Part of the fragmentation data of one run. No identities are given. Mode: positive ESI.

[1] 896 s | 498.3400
184.0428[0.73],
185.0191[0.37],
186.0326[0.25],
435.3486[0.06],
443.0891[0.17],
453.4808[0.05],
478.4534[0.04],
480.3603[1.00],
481.3108[0.07]

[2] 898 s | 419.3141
127.0342[0.57],
149.0082[0.26],
162.9838[0.08],
265.2666[0.29],
273.0673[0.06],
275.1702[1.00],
283.3530[0.05],
293.1097[0.44],
345.2216[0.05],
356.2368[0.09],
358.9966[0.06],
361.2943[0.08],
374.2829[0.07],
375.0849[0.07],
383.2856[0.06],
401.2220[0.38],
402.1856[0.09]

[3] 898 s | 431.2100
95.0253[0.16],
98.9839[0.63],
140.9861[0.06],
161.0720[0.16],
161.0959[0.04],
208.9523[0.09],
210.9497[0.04],
225.0430[0.45],
225.0665[0.21],
281.1283[0.04],
311.2930[0.04],
337.1915[0.06],
361.0240[0.04],
431.2094[1.00]

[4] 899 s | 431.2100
95.1249[0.06],
161.0695[0.07],
209.0093[0.10],
225.0141[0.61],
226.0606[0.04],
237.0856[0.17],
281.1815[0.04],
312.3445[0.06],
318.8917[0.51],
320.8533[1.00],
326.2501[0.04],
337.1281[0.09],
341.9158[0.05],
342.9554[0.29],
368.2541[0.13],
371.2856[0.04],
375.2136[0.43],
385.1413[0.08],
386.2372[0.16],
395.0048[0.04],
413.3798[0.24],
431.2083[0.16]

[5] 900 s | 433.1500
127.0469[0.06],
141.0188[0.07],
210.9725[0.06],
215.1572[0.12],
223.0332[0.07],
225.0612[0.07],
245.0321[0.05],
268.9447[0.11],
271.2364[0.08],
274.9606[0.11],
279.1299[0.20],
289.1674[0.12],
293.1286[0.05],
313.2466[0.06],
318.9031[0.06],
320.8631[0.75],
322.9218[0.38],
335.0930[0.77],
370.2784[0.07],
373.0201[0.05],
377.0575[1.00],
378.1382[0.05],
387.2575[0.06],
388.3844[0.08],
397.1217[0.05],
414.3826[0.07],
415.2746[0.33],
416.2985[0.12]

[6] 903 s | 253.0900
111.1355[0.07],
139.1188[0.05],
151.0867[0.07],
169.0263[0.16],
175.1495[0.04],
177.0926[0.04],
193.1018[0.15],
195.0180[0.76],
197.1550[0.10],
207.1941[0.21],
211.0432[0.75],
217.2441[0.21],
225.1844[0.06],
235.2003[1.00]

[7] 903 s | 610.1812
149.0441[0.16],
184.0725[0.15],
221.0833[0.26],
239.0938[0.14],
281.0498[0.15],
285.0083[0.29],
299.0604[0.20],
344.9749[0.05],
355.0682[1.00],
400.9835[0.12],
415.0344[0.10],
418.9930[0.07]

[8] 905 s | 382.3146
103.0569[1.00],
175.1431[0.46],
324.2388[0.06],
337.2216[0.31],
340.8266[0.05],
364.2348[0.32],
365.2689[0.19]

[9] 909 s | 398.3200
85.0772[0.04],
227.1540[0.04],
237.2306[0.15],
255.2080[0.09],
299.2451[0.21],
335.2746[0.05],
339.2307[1.00],
340.2378[0.09],
353.3488[0.19],
380.2688[0.14],
381.2866[0.07]

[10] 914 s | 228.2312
128.0255[0.05],
151.0458[0.07],
157.0580[0.04],
165.1717[0.06],
168.1050[0.12],
169.1656[0.08],
183.0856[0.09],
186.1233[0.06],
193.1406[0.06],
200.1857[0.05],
210.2546[1.00],
211.1023[0.55]

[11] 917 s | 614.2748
357.0761[0.09],
358.1019[0.04],
359.0734[0.12],
415.2439[0.12],
533.4063[0.05],
551.4471[0.10],
581.1918[0.04],
596.2587[0.16],
597.4739[1.00]

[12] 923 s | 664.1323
318.1957[0.08],
403.1045[0.10],
462.3782[0.09],
473.3086[0.08],
479.4821[0.24],
507.4702[0.15],
523.5259[0.09],
534.4087[0.10],
546.6023[0.12],
549.5862[0.14],
552.4313[0.26],
566.5416[0.11],
578.0418[0.07],
583.6774[0.11],
601.4382[0.21],
603.3743[0.16],
604.4667[0.16],
607.5223[0.41],
608.5002[0.64],
620.4449[0.12],
621.4370[1.00],
628.4432[0.08],
629.5635[0.18],
632.3921[0.16],
645.6503[0.19],
646.5866[0.88],
647.5984[0.62],
654.6265[0.10]

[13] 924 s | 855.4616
614.1686[0.18],
670.2236[0.75],
726.2560[1.00]

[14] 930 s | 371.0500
129.0259[0.17],
147.1080[0.13],
195.0023[0.22],
241.1157[0.16],
259.1590[0.53],
268.3232[0.06],
295.0321[0.12],
311.1470[0.11],
326.2193[0.10],
329.0034[1.00],
330.2042[0.20],
352.3593[0.05],
353.2589[0.30],
354.3717[0.04],
355.0866[0.25]

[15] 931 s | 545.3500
104.1065[0.35],
105.1094[0.08],
124.8832[0.04],
141.0840[0.05],
146.9814[0.09],
184.0724[1.00],
185.0756[0.26],
188.9298[0.05],
284.8056[0.05],
314.9218[0.05],
315.0902[0.06],
412.7282[0.06],
527.5427[0.06],
542.1969[0.06]

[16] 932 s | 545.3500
143.0690[0.04],
184.1012[0.40],
185.0483[0.06],
309.1766[0.04],
373.1407[0.05],
433.2224[0.05],
436.3550[0.04],
441.4543[0.09],
446.3669[0.04],
447.4642[0.05],
459.3249[0.18],
464.3142[0.07],
473.9366[0.27],
480.5117[0.09],
482.1105[0.22],
483.0075[0.06],
485.3852[0.18],
486.4469[0.33],
487.2896[0.14],
499.5090[0.08],
500.4037[0.56],
503.4837[0.06],
509.2143[0.04],
527.3511[1.00],
528.3767[0.88],
539.1764[0.06]

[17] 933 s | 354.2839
103.0654[1.00],
175.0540[0.68],
309.3113[0.06],
336.3303[0.13],
337.2428[0.37]

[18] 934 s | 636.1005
97.0654[0.04],
99.0436[0.14],
109.0644[0.24],
127.0747[0.35],
155.0677[0.06],
184.0723[1.00],
199.1103[0.04],
203.8465[0.04],
288.2711[0.04],
472.6801[0.04],
517.0433[0.05],
573.0684[0.23]

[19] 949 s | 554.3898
229.2097[0.05],
326.2011[0.07],
413.3176[0.17],
473.5002[0.05],
491.3651[0.17],
496.3779[1.00],
509.4090[0.50],
536.4259[0.14],
537.5021[0.12]

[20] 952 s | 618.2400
104.1066[0.29],
184.0724[0.06],
185.0972[1.00],
226.0130[0.37],
273.1786[0.04],
288.9766[0.09],
305.9792[0.20],
346.0110[0.04],
457.2305[0.09],
478.3265[0.17],
574.4005[0.42],
618.2438[0.53]

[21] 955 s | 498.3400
104.1066[0.48],
105.1099[0.15],
184.0723[1.00],
185.0760[0.37],
186.0767[0.29],
480.3333[0.11],
498.3430[0.21]

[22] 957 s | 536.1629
104.1066[0.06],
147.0650[0.04],
149.0441[0.59],
167.0545[0.13],
221.0830[0.14],
223.0623[0.12],
225.0414[0.05],
239.0936[0.07],
281.0498[0.76],
299.0603[1.00],
326.9635[0.07],
341.0166[0.10],
344.9745[0.27],
359.0269[0.16],
415.0346[0.39],
417.8542[0.05]

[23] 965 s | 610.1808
149.0441[0.16],
184.0724[0.12],
203.0064[0.06],
221.0831[0.26],
239.0939[0.13],
281.0498[0.15],
285.0083[0.28],
299.0605[0.21],
344.9745[0.05],
355.0681[1.00],
400.9833[0.12],
415.0351[0.09],
418.9938[0.06]

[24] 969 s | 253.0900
100.1264[0.04],
121.1335[0.06],
137.1799[0.05],
175.1345[0.05],
177.0956[0.09],
193.0784[0.12],
195.0836[0.20],
197.0672[0.13],
207.2399[0.14],
209.7977[0.05],
210.9749[0.46],
211.9227[0.05],
217.1343[0.26],
235.1508[1.00],
236.2000[0.05]

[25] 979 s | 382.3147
103.0305[1.00],
175.0631[0.55],
319.2168[0.10],
337.2242[0.26],
339.1201[0.05],
346.3114[0.06],
347.1683[0.07],
364.2815[0.43],
365.2504[0.17]

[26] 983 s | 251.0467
113.0751[0.06],
117.1306[0.10],
120.0209[0.05],
135.1168[0.10],
137.0611[0.06],
147.1523[0.05],
149.1013[0.06],
151.1586[0.05],
155.1409[0.04],
161.1186[0.05],
167.1171[0.06],
175.0402[0.11],
181.2067[0.06],
187.1157[0.07],
189.1035[0.05],
191.2148[0.07],
193.0219[0.07],
195.1573[0.08],
209.2158[0.15],
215.2041[0.23],
223.1072[0.04],
233.2876[1.00],
234.1384[0.11]

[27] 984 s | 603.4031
505.4002[0.04],
518.3673[1.00],
544.3501[0.06],
545.3398[0.89],
558.5408[0.05],
585.4050[0.10],
586.4168[0.06]

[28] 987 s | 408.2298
250.9531[0.43],
345.1474[0.05],
363.0990[1.00],
390.2929[0.12],
391.2855[0.05]

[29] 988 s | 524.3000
183.9877[0.31],
185.0849[0.06],
273.1837[0.05],
339.2607[0.27],
419.2708[0.08],
461.3242[0.07],
463.2610[0.05],
479.2867[0.11],
505.3505[0.17],
506.2978[1.00],
507.4036[0.06]

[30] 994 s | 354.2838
103.0351[1.00],
175.0209[0.81],
309.2172[0.04],
336.2761[0.16],
337.2047[0.44]

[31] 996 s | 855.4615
614.1971[0.23],
670.2772[0.73],
725.4290[0.11],
726.3240[1.00],
837.5284[0.09],
838.6254[0.05]

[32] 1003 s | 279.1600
148.9576[0.23],
166.9473[0.10],
204.9558[1.00],
223.0560[0.04],
243.0999[0.08],
261.1283[0.23]

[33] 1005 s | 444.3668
139.0045[0.05],
144.9659[0.22],
239.0557[0.10],
247.2135[0.11],
265.2870[0.14],
283.2445[0.20],
297.2335[0.06],
339.3095[0.14],
363.2620[0.24],
365.2805[0.05],
367.3088[0.19],
368.3778[0.09],
371.2489[0.08],
373.2263[0.37],
381.2879[0.65],
384.3748[0.13],
385.3400[0.47],
386.3783[0.14],
388.2689[0.09],
399.1862[0.77],
400.2718[0.06],
408.3270[0.09],
409.3232[0.06],
412.2986[0.06],
426.2817[0.41],
427.2872[0.29],
429.0776[0.11],
444.3635[1.00]

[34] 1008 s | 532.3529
391.3083[0.12],
431.2475[0.24],
487.3168[1.00],
515.3300[0.04]

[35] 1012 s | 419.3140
127.0559[0.50],
149.0252[0.11],
265.2101[0.16],
275.0894[0.74],
293.0520[0.24],
359.2530[0.07],
363.3034[0.05],
374.2574[0.12],
387.2241[1.00],
401.3090[0.20]

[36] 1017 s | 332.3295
91.0979[0.19],
113.0724[0.08],
119.1454[0.13],
123.0456[0.09],
169.1207[0.12],
171.1282[0.15],
173.1551[0.07],
185.1044[0.07],
186.0316[0.10],
212.1939[0.24],
221.2301[0.08],
240.2944[0.82],
241.1683[0.11],
254.2208[0.17],
256.1171[0.15],
258.3002[0.08],
269.2390[0.90],
273.0945[0.12],
274.2561[0.17],
287.1583[0.95],
288.2180[0.08],
290.3175[0.58],
291.1248[0.08],
296.2061[0.15],
297.1694[0.09],
298.3478[0.08],
314.2464[0.70],
315.2112[1.00]

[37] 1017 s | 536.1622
149.0441[0.57],
167.0546[0.13],
184.0723[0.06],
221.0831[0.13],
223.0625[0.11],
225.0418[0.04],
239.0939[0.06],
281.0499[0.80],
299.0605[1.00],
326.9640[0.06],
341.0162[0.11],
344.9747[0.25],
359.0270[0.14],
415.0347[0.49],
417.8541[0.04],
476.8692[0.05]

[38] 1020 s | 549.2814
184.0806[0.38],
185.0177[0.06],
209.2290[0.05],
363.3832[0.06],
364.2994[0.04],
391.3412[0.05],
419.3523[0.04],
429.4388[0.04],
444.3953[0.07],
450.2562[0.05],
451.4296[0.07],
456.6939[0.09],
461.2064[0.16],
462.4214[0.05],
485.4485[0.06],
486.3956[0.05],
487.4871[0.04],
489.4993[0.09],
491.3428[0.19],
493.2887[0.12],
495.5331[0.04],
513.3712[0.06],
514.4855[0.07],
517.3787[0.05],
530.1275[0.05],
531.4311[1.00],
532.4280[0.06],
539.7860[0.05]

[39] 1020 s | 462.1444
99.0437[0.40],
100.1117[1.00],
123.0796[0.27],
125.1257[0.14],
128.8671[0.11],
149.0451[0.20],
184.0716[0.13],
290.2813[0.29],
308.2917[0.38],
341.0139[0.15],
359.0293[0.29],
395.7482[0.12],
424.9446[0.13],
429.7232[0.14]

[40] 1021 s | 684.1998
104.1067[0.23],
149.0442[0.30],
167.0542[0.05],
221.0835[0.40],
223.0630[0.05],
225.0418[0.27],
239.0940[0.19],
281.0497[0.12],
285.0085[0.22],
299.0611[0.15],
341.0165[0.64],
355.0684[0.62],
359.0271[1.00],
400.9831[0.12],
418.9937[0.07],
429.0871[0.31],
485.2620[0.35],
544.3339[0.08],
569.3988[0.06]

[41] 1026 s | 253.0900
59.0896[0.19],
133.0501[0.06],
147.0125[0.05],
151.1051[0.06],
177.0788[0.06],
193.0761[0.10],
194.9868[0.39],
207.1428[0.16],
210.9636[0.61],
217.2183[0.20],
225.2338[0.05],
235.1442[1.00]

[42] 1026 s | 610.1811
149.0442[0.16],
184.0724[0.20],
221.0833[0.28],
239.0937[0.13],
266.9982[0.05],
281.0500[0.15],
285.0082[0.29],
299.0605[0.21],
344.9749[0.05],
355.0682[1.00],
400.9832[0.12],
415.0345[0.10],
418.9943[0.06]

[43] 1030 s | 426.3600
157.0298[0.06],
213.0233[0.04],
227.1777[0.05],
241.1560[0.07],
247.1696[0.14],
255.1134[0.13],
265.2537[0.27],
269.1759[0.19],
283.1797[0.19],
297.2140[0.18],
311.2434[0.16],
325.1870[0.05],
363.2711[0.10],
366.2660[0.06],
367.2872[1.00],
368.1810[0.06],
381.3324[0.99],
408.3115[0.24],
409.3146[0.10]

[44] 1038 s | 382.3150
103.0570[1.00],
109.1476[0.04],
175.0960[0.53],
336.3849[0.04],
337.2428[0.36],
346.3040[0.06],
347.2361[0.05],
364.2804[0.61],
365.2922[0.13]

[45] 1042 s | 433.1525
215.1244[0.08],
223.0672[0.05],
245.0175[0.07],
271.2137[0.12],
279.1093[0.27],
321.0201[0.25],
335.1736[1.00],
377.1073[0.84]

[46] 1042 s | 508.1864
95.0852[0.04],
223.0622[0.28],
281.0496[0.17],
297.0814[0.04],
299.0603[0.20],
355.0674[0.17],
367.2825[1.00]

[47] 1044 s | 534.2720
433.1105[1.00],
433.8409[0.04],
478.1737[0.40],
489.2019[0.12]

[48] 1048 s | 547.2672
353.2003[0.05],
362.3684[0.08],
371.2011[0.04],
405.4562[0.04],
407.1219[0.08],
413.0517[0.04],
417.2637[0.09],
441.3390[0.05],
442.2873[0.14],
449.2953[0.05],
459.3487[0.05],
460.3765[0.11],
466.0260[0.04],
471.2912[0.06],
473.3077[0.08],
484.3460[0.09],
487.1995[0.07],
488.3714[0.04],
489.4359[0.04],
491.2093[0.17],
501.2430[0.04],
502.3603[0.11],
503.2293[0.04],
528.4637[0.19],
529.3848[1.00],
530.4476[0.51]

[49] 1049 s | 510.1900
104.1063[0.16],
107.8785[0.05],
144.1515[0.06],
149.0440[0.08],
184.0723[1.00],
190.9940[0.07],
223.0616[0.14],
224.0613[0.05],
225.0594[0.11],
248.9781[0.09],
253.1775[0.05],
256.9074[0.04],
281.0498[0.07],
283.0496[0.08],
299.0592[0.10],
301.0582[0.10],
311.9841[0.05],
357.0645[0.16],
383.7057[0.05],
429.0495[0.05],
441.3066[0.07],
465.7061[0.06],
488.9176[0.07]

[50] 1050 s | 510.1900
148.9652[0.06],
167.0417[0.06],
222.9887[0.07],
225.0800[0.08],
297.0416[0.07],
298.1224[0.04],
299.0444[0.13],
371.0881[0.06],
372.1544[0.06],
373.0833[0.36],
447.0801[0.77],
464.0045[0.13],
465.0424[1.00],
492.3962[0.07]

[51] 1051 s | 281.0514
111.1418[0.04],
123.1102[0.06],
221.1175[1.00],
223.0580[0.05],
235.2418[0.07],
245.1354[0.33],
246.2047[0.12],
263.2006[0.90],
264.2148[0.15]

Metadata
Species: Mus musculus
MS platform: LTQ Orbitrap Velos
Time: 1 days
Method: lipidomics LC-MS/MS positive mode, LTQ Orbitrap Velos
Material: lung
Project: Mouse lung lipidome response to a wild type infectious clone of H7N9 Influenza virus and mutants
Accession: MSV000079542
